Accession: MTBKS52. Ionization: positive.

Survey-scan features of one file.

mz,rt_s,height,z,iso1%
111.984,667,2.4e1,-,-
505.264,667,1.5e1,-,-
182.984,669,2.7e1,-,-
112.520,669,1.8e1,-,-
469.246,669,1.2e1,-,-
334.245,669,1.9e1,-,-
478.297,671,5.9e1,-,-
333.241,671,6.5e1,-,-
334.254,671,1.8e1,-,-
128.953,672,4.3e1,-,-
487.245,672,1.4e1,-,-
165.984,672,1.4e1,-,-
241.892,673,2.4e1,-,-
141.959,674,6.7e1,-,-
505.259,674,2.1e1,-,-
223.990,674,1.2e1,-,-
113.963,675,5.6e1,-,-
479.292,675,1.8e1,-,-
100.012,675,1.4e1,-,-
241.888,675,2.5e1,-,-
527.232,676,2.4e1,-,-
112.518,676,1.9e1,-,-
505.251,677,2.3e1,-,-
112.964,677,1.6e1,-,-
113.966,680,5.7e1,1,16
353.269,680,2.1e1,1,25
353.274,680,2.4e1,-,-
117.960,681,1.5e1,-,-
143.961,682,3.8e1,-,-
635.185,682,1.3e1,-,-
111.982,682,1.9e1,-,-
479.296,683,3.8e1,-,-
112.520,683,1.7e1,-,-
527.242,684,2.3e1,-,-
452.238,684,1.4e1,-,-
141.958,685,6.4e1,-,-
186.956,685,4.1e1,-,-
101.070,685,1.7e1,-,-
529.258,686,1.6e1,-,-
335.256,687,4.2e1,1,27
140.996,688,2.9e1,-,-
101.074,688,1.5e1,-,-
139.987,689,5.0e1,-,-
333.242,689,3.5e1,-,-
532.350,690,1.5e1,-,-
537.300,690,4.2e1,-,-
542.314,691,2.0e1,-,-
169.979,691,1.4e1,-,-
527.231,691,3.4e1,-,-
241.884,692,3.0e1,-,-
580.291,692,1.5e1,-,-
487.244,692,5.6e1,-,-
186.962,694,3.9e1,-,-
101.070,695,1.8e1,-,-
165.987,695,1.4e1,-,-
335.259,695,5.0e1,-,-
479.293,695,4.2e1,-,-
113.964,696,6.4e1,-,-
115.964,696,3.5e1,-,-
130.966,697,2.8e1,-,-
113.014,697,2.0e1,-,-
186.962,698,4.8e1,-,-
537.292,698,4.1e1,-,-
101.074,699,1.6e1,-,-
279.229,700,1.2e1,-,-
354.266,701,1.6e1,-,-
110.521,701,1.3e1,-,-
112.959,701,1.8e1,-,-
353.271,703,5.4e1,-,-
100.009,703,1.4e1,-,-
169.978,704,1.3e1,-,-
337.278,704,1.3e1,-,-
140.994,706,3.2e1,-,-
143.961,706,4.6e1,-,-
137.970,706,1.9e1,-,-
142.963,707,1.3e1,-,-
184.984,708,5.3e1,-,-
111.520,708,4.5e1,-,-
279.233,709,1.2e1,-,-
141.962,710,6.6e1,-,-
154.986,710,1.9e1,-,-
223.987,710,1.9e1,-,-
115.966,711,3.5e1,-,-
100.010,711,1.4e1,-,-
385.296,712,1.2e1,-,-
241.888,713,2.6e1,-,-
149.955,713,1.8e1,-,-
128.953,713,3.8e1,-,-
130.968,714,3.2e1,-,-
140.996,714,2.7e1,-,-
459.333,714,1.7e1,-,-
522.289,714,1.5e1,-,-
113.962,715,4.6e1,-,-
441.364,716,1.6e1,-,-
141.958,717,5.8e1,-,-
454.372,717,1.6e1,-,-
572.439,717,1.5e1,-,-
141.963,718,7.3e1,-,-
313.235,718,7.0e1,-,-
165.984,718,2.3e1,-,-
440.353,719,5.1e1,-,-
111.517,719,3.6e1,-,-
291.253,719,2.4e1,-,-
113.015,719,2.1e1,-,-
110.018,720,5.7e1,-,-
115.963,720,3.1e1,-,-
371.281,720,3.0e1,-,-
327.246,720,1.8e1,-,-
137.965,720,1.3e1,-,-
101.075,720,1.3e1,-,-
111.979,720,1.3e1,-,-
533.360,720,2.7e1,-,-
139.987,721,6.0e1,-,-
379.310,721,5.2e1,-,-
143.959,721,4.8e1,-,-
379.302,721,4.8e1,-,-
415.303,721,4.2e1,-,-
349.293,721,2.1e1,-,-
467.373,721,1.7e1,-,-
182.962,722,3.7e1,-,-
100.012,722,1.7e1,-,-
397.324,722,1.4e1,-,-
113.965,723,5.8e1,-,-
484.385,723,5.6e1,-,-
402.292,723,4.0e1,-,-
336.289,723,2.4e1,-,-
358.262,723,2.8e1,-,-
223.989,723,2.0e1,-,-
440.357,724,5.8e1,1,27
111.517,724,3.8e1,-,-
454.368,724,2.7e1,-,-
165.983,724,2.2e1,-,-
117.957,724,1.5e1,-,-
139.991,724,5.3e1,-,-
137.968,724,1.3e1,-,-
415.309,725,5.0e1,-,-
128.950,725,2.6e1,-,-
336.282,726,2.4e1,-,-
528.408,726,3.2e1,-,-
277.176,726,2.1e1,-,-
529.428,727,1.3e1,-,-
489.332,727,5.0e1,-,-
112.517,727,2.6e1,-,-
144.984,727,1.2e1,-,-
184.986,728,5.1e1,-,-
359.267,728,1.4e1,-,-
358.269,728,3.8e1,-,-
291.254,728,2.9e1,-,-
113.014,728,2.3e1,-,-
440.362,729,5.5e1,-,-
352.310,729,2.0e1,-,-
178.993,729,1.2e1,-,-
349.298,730,2.8e1,-,-
117.963,730,1.9e1,-,-
142.989,730,1.7e1,-,-
371.278,730,6.1e1,1,25
243.881,730,1.8e1,-,-
241.890,731,2.6e1,-,-
145.952,731,2.5e1,-,-
113.018,732,2.6e1,-,-
143.961,732,5.4e1,-,-
165.988,733,2.3e1,-,-
223.985,735,2.3e1,-,-
112.516,735,2.9e1,-,-
283.223,735,1.9e1,-,-
125.966,735,1.3e1,-,-
144.979,736,1.8e1,-,-
459.338,737,1.5e1,-,-
142.990,737,2.1e1,-,-
140.998,738,3.1e1,-,-
115.966,738,4.3e1,-,-
522.362,739,3.0e1,-,-
113.014,739,2.9e1,-,-
140.952,739,2.2e1,-,-
126.970,739,1.2e1,-,-
165.986,740,1.9e1,-,-
241.886,741,3.2e1,-,-
371.279,743,2.0e1,-,-
140.996,743,4.1e1,-,-
142.993,743,1.3e1,-,-
223.988,744,2.6e1,-,-
100.012,744,1.8e1,-,-
138.973,745,1.5e1,-,-
165.984,745,2.3e1,-,-
130.971,746,1.9e1,-,-
149.023,748,1.5e1,-,-
110.018,749,4.7e1,-,-
243.882,749,2.2e1,-,-
556.428,749,1.4e1,-,-
140.951,750,1.9e1,-,-
138.974,750,1.5e1,-,-
561.412,750,1.4e1,-,-
522.350,750,3.5e1,-,-
241.882,750,2.9e1,-,-
301.143,750,2.5e1,-,-
112.515,750,2.3e1,-,-
243.890,750,2.2e1,-,-
101.074,750,1.7e1,-,-
125.973,751,1.4e1,-,-
117.958,751,1.4e1,-,-
100.506,752,4.5e1,-,-
182.962,752,4.3e1,-,-
128.952,752,2.2e1,-,-
165.991,752,2.0e1,-,-
512.416,753,1.9e1,-,-
110.019,754,4.2e1,-,-
112.517,754,3.2e1,-,-
114.015,755,1.2e1,-,-
145.956,756,2.9e1,-,-
241.888,756,2.6e1,-,-
137.965,756,1.9e1,-,-
182.966,756,5.3e1,-,-
138.971,756,2.1e1,-,-
473.338,757,3.5e1,-,-
137.962,757,1.9e1,-,-
158.962,758,5.5e1,-,-
223.988,758,3.4e1,-,-
140.952,758,2.2e1,-,-
149.023,758,2.1e1,-,-
517.371,758,3.1e1,-,-
195.995,758,1.3e1,-,-
113.014,759,2.8e1,-,-
125.965,759,1.8e1,-,-
182.969,760,5.5e1,-,-
140.993,760,3.4e1,-,-
130.966,760,1.7e1,-,-
301.138,761,2.8e1,-,-
468.391,762,2.2e1,-,-
223.988,763,4.1e1,-,-
143.961,764,5.5e1,-,-
145.952,764,3.4e1,-,-
112.963,764,1.4e1,-,-
184.985,764,6.3e1,-,-
430.312,765,1.5e1,-,-
313.902,765,1.4e1,-,-
115.964,765,4.0e1,-,-
424.377,766,1.8e1,-,-
407.340,766,1.6e1,-,-
126.971,766,1.3e1,-,-
182.962,767,5.6e1,-,-
165.985,768,2.7e1,-,-
125.965,768,1.7e1,-,-
117.962,768,1.3e1,-,-
139.987,768,7.3e1,-,-
186.968,769,4.3e1,-,-
178.993,769,1.7e1,-,-
113.016,769,2.5e1,-,-
128.952,769,2.5e1,-,-
473.341,770,2.9e1,-,-
125.968,771,1.9e1,-,-
130.966,771,1.5e1,-,-
141.961,772,6.4e1,-,-
429.314,773,4.9e1,1,23
154.968,773,2.9e1,-,-
100.012,773,2.4e1,-,-
110.018,774,4.2e1,-,-
138.975,774,1.9e1,-,-
144.986,775,1.4e1,-,-
158.964,775,5.3e1,-,-
184.985,776,6.2e1,-,-
154.971,776,3.6e1,-,-
243.887,776,2.8e1,-,-
186.971,777,4.7e1,-,-
141.981,777,3.5e1,-,-
473.340,778,2.0e1,-,-
145.958,778,3.1e1,-,-
113.014,778,3.1e1,-,-
158.962,779,5.1e1,-,-
223.989,779,3.9e1,-,-
115.967,779,3.4e1,-,-
142.993,779,2.0e1,-,-
130.966,779,1.5e1,-,-
385.292,780,4.1e1,-,-
223.984,780,3.1e1,-,-
101.508,780,1.6e1,-,-
113.967,781,3.0e1,-,-
112.516,781,3.6e1,-,-
341.269,781,3.2e1,-,-
154.972,782,3.9e1,-,-
153.959,782,1.5e1,-,-
144.985,782,1.4e1,-,-
144.980,782,1.4e1,-,-
186.977,783,4.2e1,-,-
125.965,783,1.3e1,-,-
182.968,783,6.3e1,-,-
117.961,783,1.3e1,-,-
142.989,786,2.5e1,-,-
113.964,787,4.6e1,-,-
385.299,787,2.0e1,-,-
108.961,787,1.2e1,-,-
182.964,788,6.1e1,-,-
113.013,789,3.0e1,-,-
144.984,790,1.3e1,-,-
158.965,790,4.3e1,-,-
101.071,790,3.0e1,-,-
125.977,790,1.6e1,-,-
284.906,790,1.4e1,-,-
138.973,792,1.6e1,-,-
101.508,792,1.4e1,-,-
243.880,792,2.8e1,-,-
128.955,793,2.4e1,-,-
117.958,793,2.3e1,-,-
156.990,793,1.4e1,-,-
140.952,794,2.0e1,-,-
245.874,794,1.3e1,-,-
158.961,795,4.5e1,-,-
341.261,795,2.5e1,-,-
182.963,796,6.3e1,-,-
186.975,797,4.8e1,-,-
110.016,798,2.8e1,-,-
141.958,798,5.2e1,-,-
112.515,799,3.0e1,-,-
138.972,799,1.3e1,-,-
140.995,800,4.9e1,-,-
195.989,800,1.3e1,-,-
241.890,800,3.8e1,-,-
154.969,800,3.7e1,-,-
115.964,801,3.8e1,-,-
112.518,801,3.5e1,-,-
178.988,801,1.5e1,-,-
158.963,801,4.3e1,-,-
137.962,801,1.7e1,-,-
113.016,802,3.7e1,-,-
313.908,802,1.5e1,-,-
125.970,803,1.9e1,-,-
110.018,803,3.4e1,-,-
256.904,803,1.6e1,-,-
487.357,804,2.1e1,-,-
142.992,804,2.1e1,-,-
140.958,804,1.7e1,-,-
144.981,804,1.4e1,-,-
443.324,804,1.3e1,-,-
183.970,805,1.5e1,-,-
184.986,806,7.1e1,-,-
101.506,806,1.4e1,-,-
137.968,807,1.7e1,-,-
143.957,808,6.1e1,-,-
125.966,808,1.5e1,-,-
223.989,808,3.6e1,-,-
241.881,809,2.6e1,-,-
144.984,809,1.8e1,-,-
284.918,809,1.6e1,-,-
186.976,809,4.8e1,-,-
443.331,810,2.6e1,-,-
153.964,810,1.3e1,-,-
100.013,810,2.4e1,-,-
138.974,810,1.8e1,-,-
140.951,810,1.3e1,-,-
165.987,811,2.5e1,-,-
178.994,811,1.9e1,-,-
128.957,811,1.5e1,-,-
101.510,812,1.3e1,-,-
101.071,812,3.2e1,-,-
145.955,813,3.6e1,-,-
450.395,813,1.2e1,-,-
144.982,813,1.5e1,-,-
141.964,814,6.1e1,-,-
140.995,814,5.1e1,-,-
156.986,815,1.5e1,-,-
223.988,816,4.6e1,-,-
165.991,816,3.2e1,-,-
284.911,816,2.3e1,-,-
142.990,816,2.1e1,-,-
182.961,817,5.8e1,-,-
113.963,817,2.3e1,-,-
158.961,818,2.9e1,-,-
154.964,818,2.7e1,-,-
115.965,819,3.6e1,-,-
138.973,819,2.3e1,-,-
124.958,819,1.5e1,-,-
178.992,819,1.5e1,-,-
141.985,820,5.3e1,-,-
101.073,820,2.9e1,-,-
241.888,821,2.2e1,-,-
125.969,821,1.3e1,-,-
447.246,822,2.9e1,-,-
100.011,822,2.4e1,-,-
137.964,823,1.8e1,-,-
243.882,823,4.2e1,-,-
284.920,823,1.5e1,-,-
153.953,824,1.2e1,-,-
186.981,824,3.9e1,-,-
101.009,824,1.3e1,-,-
438.399,824,1.2e1,-,-
143.959,826,6.9e1,-,-
505.253,826,5.4e1,-,-
578.550,826,1.3e1,-,-
165.986,827,2.9e1,-,-
138.975,828,2.2e1,-,-
113.963,829,2.7e1,-,-
101.505,829,1.5e1,-,-
117.962,829,1.4e1,-,-
506.242,830,2.1e1,-,-
245.879,830,2.1e1,-,-
186.976,831,4.7e1,-,-
505.246,831,4.5e1,-,-
112.519,831,3.4e1,-,-
447.254,831,3.2e1,-,-
142.992,831,2.4e1,-,-
443.327,831,1.9e1,-,-
